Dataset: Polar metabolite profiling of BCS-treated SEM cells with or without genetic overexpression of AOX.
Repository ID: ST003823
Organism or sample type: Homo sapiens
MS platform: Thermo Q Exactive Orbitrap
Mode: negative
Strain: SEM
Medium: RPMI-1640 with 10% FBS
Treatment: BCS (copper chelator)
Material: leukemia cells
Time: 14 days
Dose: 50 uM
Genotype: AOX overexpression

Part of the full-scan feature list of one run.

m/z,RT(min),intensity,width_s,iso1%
244.906,19.02,2.6e5,18,-
310.878,19.02,1.6e5,26,-
366.844,19.02,1.2e5,12,-
350.871,19.02,1.1e5,22,-
416.842,19.02,7.9e4,7,-
432.816,19.02,7.8e4,10,-
94.993,19.05,2.9e5,54,-
99.009,19.05,2.9e5,19,4
112.988,19.15,7.0e4,14,-
138.020,19.28,6.2e5,28,-
99.009,19.33,2.8e5,6,-
116.929,19.39,3.6e5,38,-
400.868,19.51,6.2e4,6,-
138.020,19.60,6.1e5,8,-
400.869,19.62,5.7e4,3,-
94.993,19.62,3.5e5,34,-
116.928,19.65,3.7e5,6,-
93.019,19.67,6.0e4,17,-
138.020,19.73,5.8e5,14,-
116.929,19.78,3.7e5,8,-
112.988,19.80,6.8e4,8,-
